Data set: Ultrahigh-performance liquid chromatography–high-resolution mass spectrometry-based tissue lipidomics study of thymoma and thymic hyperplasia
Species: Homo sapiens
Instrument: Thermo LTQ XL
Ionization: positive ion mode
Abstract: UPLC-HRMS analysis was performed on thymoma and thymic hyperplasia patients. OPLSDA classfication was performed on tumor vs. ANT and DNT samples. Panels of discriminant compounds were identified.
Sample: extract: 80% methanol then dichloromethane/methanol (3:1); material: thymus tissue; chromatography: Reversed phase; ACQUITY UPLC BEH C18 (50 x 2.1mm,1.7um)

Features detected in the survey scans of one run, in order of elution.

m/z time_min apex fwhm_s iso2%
285.298 1.23 7.6e3 10 -
504.231 1.23 4.1e3 11 -
791.647 1.23 3.9e3 6 -
534.436 1.23 3.6e3 8 -
572.440 1.23 3.6e3 13 -
366.409 1.23 3.6e3 9 -
422.303 1.24 4.1e4 12 -
412.378 1.24 2.2e4 12 -
587.385 1.24 8.7e3 8 -
491.339 1.24 6.8e3 6 -
453.440 1.24 3.9e3 6 -
533.229 1.24 3.3e3 8 -
434.360 1.24 3.1e3 15 -
198.081 1.24 2.9e3 18 -
308.295 1.26 7.1e3 13 -
722.495 1.26 5.1e3 9 -
589.565 1.26 4.8e3 9 -
430.310 1.26 4.5e3 10 -
800.125 1.26 4.5e3 6 -
320.316 1.26 4.3e3 9 -
700.484 1.26 4.2e3 9 -
385.342 1.26 3.2e3 10 -
443.395 1.26 2.8e3 40 -
546.436 1.28 3.8e4 6 -
354.409 1.28 1.0e4 18 -
200.034 1.28 9.0e3 8 -
610.461 1.28 8.6e3 11 -
384.372 1.28 5.1e3 11 -
384.324 1.28 4.5e3 14 -
461.361 1.28 4.2e3 8 -
385.360 1.28 3.6e3 14 -
213.005 1.28 3.4e3 41 -
602.462 1.28 3.1e3 7 -
631.609 1.29 7.1e3 8 -
468.356 1.29 5.0e3 6 -
296.295 1.31 1.1e4 13 -
628.193 1.31 1.1e4 7 34
384.335 1.31 8.4e3 13 -
502.344 1.31 4.7e3 9 -
186.149 1.31 3.2e3 30 -
394.368 1.33 2.7e4 10 -
198.160 1.33 8.8e3 5 -
446.375 1.33 8.4e3 14 -
474.313 1.33 7.7e3 6 -
338.331 1.33 4.6e3 8 -
200.038 1.33 3.4e3 7 -
334.311 1.34 3.5e4 8 4
356.280 1.34 2.6e4 6 -
615.581 1.34 6.3e3 9 -
282.275 1.34 6.0e3 6 -
429.397 1.34 5.1e3 17 -
744.581 1.34 3.6e3 4 -
678.472 1.34 3.3e3 12 -
429.417 1.34 3.1e3 4 -
467.456 1.36 2.9e4 6 -
426.467 1.36 2.3e4 6 -
286.253 1.36 7.7e3 9 -
791.561 1.36 3.9e3 20 -
747.532 1.36 3.5e3 8 -
216.160 1.36 3.3e3 14 -
351.337 1.36 3.3e3 8 -
300.202 1.36 3.2e3 60 -
951.638 1.36 3.1e3 9 -
700.555 1.38 3.3e3 6 -
119.089 1.38 2.9e3 20 -
770.048 1.38 2.9e3 7 -
338.331 1.40 4.9e3 31 -
409.331 1.40 4.8e3 4 -
344.228 1.40 3.2e3 17 -
198.159 1.41 7.8e3 32 -
566.412 1.41 5.0e3 14 -
800.110 1.41 3.0e3 20 -
205.075 1.43 9.1e3 82 -
343.368 1.43 4.9e3 6 -
656.530 1.43 4.6e3 13 -
716.400 1.45 1.4e4 10 -
457.435 1.45 7.4e3 17 -
681.492 1.45 4.6e3 7 -
429.392 1.45 3.0e3 20 -
379.368 1.45 2.8e3 11 -
368.425 1.47 3.2e4 7 -
744.431 1.47 1.1e4 7 -
139.123 1.47 6.6e3 12 -
703.507 1.47 4.4e3 11 -
460.268 1.48 9.1e3 19 -
612.503 1.48 5.5e3 5 -
659.479 1.48 5.4e3 7 -
790.558 1.48 4.1e3 23 -
429.418 1.50 3.7e3 10 -
198.164 1.52 6.2e3 5 -
172.064 1.52 4.3e3 36 -
788.543 1.52 4.0e3 18 -
439.425 1.52 3.6e3 7 -
324.326 1.54 2.0e4 7 -
382.440 1.54 7.0e3 7 -
637.467 1.54 6.0e3 11 -
615.454 1.54 5.0e3 12 -
508.435 1.56 6.1e3 7 -
512.393 1.56 5.8e3 6 -
568.477 1.56 3.8e3 9 -
256.228 1.56 3.7e3 15 -
565.566 1.57 2.8e4 6 -
621.628 1.57 1.1e4 6 -
193.974 1.57 4.3e3 86 -
480.404 1.57 3.8e3 4 -
500.466 1.57 3.3e3 10 -
549.408 1.59 1.4e4 9 -
550.439 1.59 1.1e4 7 -
426.394 1.59 1.0e4 7 -
301.322 1.59 7.6e3 7 -
384.337 1.59 7.5e3 18 -
368.352 1.59 6.0e3 7 -
401.341 1.59 5.2e3 7 -
190.105 1.59 3.8e3 15 -
151.061 1.59 3.4e3 18 -
387.268 1.59 3.0e3 6 -
122.096 1.61 2.3e4 205 -
368.247 1.61 5.6e3 5 -
447.325 1.61 4.8e3 10 -
591.582 1.63 2.5e4 14 -
340.394 1.63 1.1e4 6 -
332.292 1.63 5.4e3 6 -
486.335 1.63 4.2e3 16 -
556.170 1.63 3.6e3 9 -
571.429 1.63 3.4e3 10 -
647.644 1.64 2.1e4 9 -
413.266 1.64 9.9e3 11 -
547.457 1.64 6.5e3 7 -
638.336 1.64 6.0e3 7 -
666.368 1.64 4.5e3 7 -
232.050 1.64 3.4e3 24 -
567.418 1.64 3.3e3 13 -
124.039 1.64 3.0e3 63 -
593.442 1.64 2.9e3 17 -
392.288 1.66 3.9e4 16 -
394.262 1.66 7.2e3 11 -
152.071 1.66 5.7e3 31 -
310.317 1.66 3.6e3 10 -
575.488 1.66 3.3e3 7 -
384.360 1.68 5.0e3 5 -
160.181 1.68 4.4e3 14 -
480.424 1.68 3.4e3 6 -
209.155 1.70 3.6e3 9 -
288.269 1.72 1.9e4 6 -
617.596 1.72 3.3e3 8 -
221.061 1.72 3.2e3 12 -
484.398 1.72 2.9e3 11 -
383.444 1.72 2.8e3 6 -
381.384 1.73 7.0e3 18 -
265.144 1.73 3.3e3 25 -
384.364 1.73 3.3e3 6 -
429.505 1.73 3.1e3 15 -
645.629 1.75 3.5e4 8 -
198.160 1.75 6.5e3 3 -
172.153 1.75 4.7e3 40 -
671.643 1.75 3.8e3 5 -
673.659 1.75 3.4e3 9 -
388.342 1.75 3.1e3 8 -
353.353 1.77 7.1e3 9 -
200.032 1.77 5.2e3 18 -
490.424 1.77 4.8e3 13 -
371.315 1.77 3.3e3 10 -
424.414 1.77 3.2e3 12 -
146.117 1.77 3.2e3 90 -
436.398 1.77 2.8e3 6 -
355.368 1.79 1.3e4 23 -
416.373 1.79 2.9e3 17 -
151.061 1.81 4.1e3 21 -
505.389 1.81 3.2e3 5 -
237.112 1.82 4.9e3 158 -
181.102 1.82 3.4e3 34 -
267.765 1.82 2.9e3 9 -
168.016 1.84 5.1e3 43 -
518.172 1.90 1.2e4 8 21
546.520 1.90 4.3e3 9 -
440.408 1.90 3.2e3 12 -
434.304 1.93 9.5e3 8 -
407.385 1.95 1.5e4 10 -
396.455 1.95 5.2e3 22 -
157.134 1.95 4.9e3 60 -
429.392 1.95 2.9e3 37 -
151.035 1.97 2.0e4 74 -
384.935 1.97 4.1e3 41 -
407.335 1.97 3.0e3 10 -
171.992 1.99 1.1e4 84 -
473.317 1.99 4.9e3 9 -
518.375 2.01 4.0e4 7 -
490.344 2.01 1.9e4 9 -
198.161 2.01 6.8e3 37 -
955.568 2.01 3.0e3 13 -
934.640 2.02 2.6e4 9 20
142.026 2.02 1.4e4 100 -
962.670 2.02 1.0e4 9 24
384.338 2.02 6.5e3 14 -
521.116 2.02 3.8e3 9 -
431.177 2.02 3.7e3 7 -
429.494 2.02 2.9e3 7 -
508.434 2.02 2.8e3 14 -
463.376 2.04 4.1e3 5 -
566.174 2.06 6.3e3 8 -
816.639 2.06 3.4e3 11 -
422.399 2.08 7.5e3 10 -
462.429 2.08 3.9e3 11 -
541.140 2.08 3.1e3 10 -
274.018 2.08 3.0e3 92 -
259.966 2.10 7.5e3 125 -
161.071 2.10 4.3e3 23 -
256.176 2.10 4.3e3 37 -
436.415 2.11 3.7e4 8 -
198.158 2.11 6.6e3 7 -
772.613 2.13 2.9e3 10 -
200.026 2.15 4.4e3 7 -
157.134 2.15 3.0e3 12 -
158.118 2.15 2.9e3 29 -
267.983 2.17 1.2e4 106 -
126.055 2.19 7.7e3 79 -
212.150 2.19 4.0e3 30 -
532.187 2.19 3.7e3 11 -
443.395 2.19 3.3e3 32 -
586.467 2.19 2.9e3 14 -
340.358 2.21 2.0e4 10 -
109.076 2.21 1.2e4 47 -
495.487 2.21 7.3e3 8 -
194.060 2.21 5.1e3 120 -
568.426 2.21 3.0e3 14 -
728.586 2.22 3.8e3 10 -
144.982 2.22 3.3e3 11 -
178.159 2.22 2.9e3 78 -
270.207 2.24 3.3e3 52 -
384.335 2.26 6.6e3 20 -
371.400 2.26 5.5e3 9 -
294.982 2.28 3.6e3 25 -
265.008 2.30 1.2e4 67 -
307.055 2.32 3.2e3 36 -
194.118 2.33 8.7e3 13 -
168.123 2.33 5.5e3 46 -
102.125 2.35 8.7e3 11 -
273.254 2.35 8.1e3 48 -
231.971 2.35 6.9e3 90 -
429.393 2.35 4.9e3 29 -
684.560 2.35 3.8e3 10 -
429.422 2.35 3.3e3 11 -
184.074 2.37 3.1e4 72 -
410.318 2.37 2.2e4 8 -
213.005 2.37 2.9e3 70 -
640.535 2.39 5.0e3 8 -
187.047 2.39 4.7e3 129 -
476.445 2.39 3.4e3 10 -
152.071 2.41 7.3e3 44 -
516.425 2.43 1.2e4 10 -
488.393 2.44 7.6e3 23 -
324.217 2.44 6.1e3 44 -
117.138 2.44 4.5e3 29 -
131.118 2.44 3.6e3 10 -
457.435 2.48 9.2e3 35 -
452.383 2.48 6.2e3 31 -
429.419 2.48 4.7e3 45 -
141.138 2.48 3.3e3 25 -
352.357 2.50 1.3e4 9 -
427.389 2.50 6.6e3 48 -
161.071 2.50 4.7e3 27 -
429.396 2.50 4.1e3 21 -
410.472 2.52 1.5e4 14 -
144.102 2.52 1.0e4 10 -
596.508 2.52 4.1e3 11 -
145.017 2.52 3.6e3 147 -
528.497 2.52 3.4e3 23 -
237.113 2.52 3.3e3 13 -
242.175 2.54 8.0e3 107 -
384.336 2.54 7.6e3 7 -
338.350 2.57 6.6e3 3 -
340.321 2.57 5.2e3 13 -
244.192 2.57 3.6e3 7 -
338.325 2.59 5.0e3 15 -
376.297 2.59 3.9e3 12 -
105.070 2.59 2.9e3 20 -
697.657 2.61 1.2e4 7 -
198.161 2.61 8.8e3 43 -
528.419 2.61 6.6e3 9 -
168.921 2.61 5.2e3 9 -
735.654 2.61 4.9e3 8 -
300.202 2.61 3.8e3 15 -
721.680 2.61 3.8e3 27 -
647.643 2.61 3.7e3 15 -
552.483 2.61 3.6e3 9 -
777.700 2.61 3.4e3 6 -
475.356 2.61 3.4e3 9 -
339.334 2.61 3.2e3 6 -
366.322 2.61 2.9e3 12 -
466.307 2.61 2.9e3 6 -
360.324 2.63 3.0e4 7 -
422.294 2.63 2.4e4 11 -
312.326 2.63 1.7e4 8 -
514.367 2.63 1.5e4 9 -
676.653 2.63 7.5e3 7 -
588.289 2.63 6.9e3 11 -
759.628 2.63 4.2e3 8 -
429.464 2.63 3.6e3 21 -
800.114 2.63 3.2e3 29 -
406.315 2.63 3.1e3 14 -
105.042 2.63 3.0e3 11 -
407.332 2.64 1.5e4 25 -
676.700 2.64 6.8e3 11 -
500.424 2.64 6.3e3 12 -
200.029 2.64 5.5e3 25 -
494.301 2.64 4.7e3 6 -
384.365 2.64 3.3e3 27 -
198.164 2.66 7.7e3 10 -
384.337 2.66 7.6e3 15 -
338.356 2.66 3.4e3 16 -
100.112 2.68 8.3e3 30 -
407.351 2.68 4.5e3 9 -
454.424 2.68 3.7e3 9 -
200.031 2.70 5.3e3 7 -
346.906 2.71 3.2e3 65 -
354.373 2.75 3.6e4 10 -
384.401 2.75 5.8e3 30 -
200.033 2.77 5.2e3 6 -
384.323 2.77 3.3e3 55 -
575.488 2.77 3.2e3 11 -
508.456 2.78 3.4e3 10 -
385.340 2.78 3.0e3 29 -
218.061 2.80 5.6e3 20 -
312.017 2.80 3.8e3 42 -
110.008 2.80 3.1e3 17 -
642.436 2.84 1.2e4 10 -
384.333 2.84 5.9e3 9 -
383.400 2.86 3.4e4 32 -
480.404 2.86 7.4e3 12 -
675.657 2.86 3.0e3 6 -
508.435 2.87 5.6e3 13 -
213.019 2.87 3.5e3 33 -
447.383 2.87 3.2e3 11 -
115.123 2.89 2.2e4 78 -
378.373 2.89 3.8e3 9 -
670.467 2.91 1.1e4 14 -
338.325 2.91 3.0e3 8 -
424.333 2.93 6.9e3 8 -
698.497 2.95 8.1e3 11 -
355.375 2.96 5.3e3 25 -
158.118 2.96 3.4e3 196 -
296.186 2.98 3.1e3 76 -
174.055 3.00 2.8e3 10 -
488.394 3.04 2.3e4 10 -
429.396 3.04 5.2e3 9 -
200.036 3.04 5.2e3 16 -
516.425 3.05 2.5e4 10 -
547.518 3.07 3.5e3 12 -
429.447 3.07 3.2e3 20 -
117.102 3.09 4.2e3 18 -
384.336 3.11 7.5e3 28 -
323.175 3.11 2.8e3 137 -
238.144 3.13 4.1e4 327 -
429.418 3.13 6.3e3 20 -
205.086 3.13 3.9e3 5 -
137.071 3.13 2.9e3 19 -
125.107 3.16 3.2e4 303 -
110.060 3.16 7.6e3 140 -
570.442 3.16 7.3e3 13 -
160.181 3.16 3.7e3 26 -
384.373 3.16 3.3e3 12 -
504.381 3.18 3.0e3 20 -
200.038 3.20 4.2e3 7 -
151.062 3.20 3.7e3 14 -
508.435 3.22 7.6e3 13 -
174.055 3.22 4.1e3 16 -
571.446 3.24 3.2e3 13 -
800.136 3.24 2.8e3 15 -
613.163 3.25 1.1e4 13 -
536.502 3.25 7.2e3 21 -
384.363 3.25 6.3e3 10 -
480.403 3.25 3.9e3 15 -
129.102 3.25 3.0e3 38 -
172.064 3.27 4.5e3 11 -
429.425 3.27 3.4e3 11 -
134.987 3.31 9.7e3 85 -
612.163 3.33 2.6e4 14 -
123.091 3.33 5.7e3 44 -
424.487 3.35 5.8e3 13 -
614.159 3.35 5.3e3 14 -
144.982 3.36 3.2e3 33 -
338.326 3.36 2.9e3 13 -
384.375 3.36 2.8e3 9 -
198.159 3.40 6.6e3 28 -
209.096 3.40 3.5e3 27 -
130.159 3.42 3.2e4 237 -
556.529 3.42 1.3e4 10 -
429.450 3.42 3.8e3 34 -
368.389 3.44 1.3e4 33 -
102.126 3.44 8.0e3 9 -
152.071 3.44 6.1e3 9 -
157.134 3.46 5.8e3 50 -
436.349 3.46 3.3e3 7 -
192.138 3.46 3.0e3 78 -
212.149 3.47 3.7e3 22 -
151.096 3.49 3.7e3 59 -
130.086 3.53 8.4e3 55 -
429.437 3.55 2.8e3 10 -
283.019 3.56 6.7e3 65 -
384.324 3.56 3.7e3 25 -
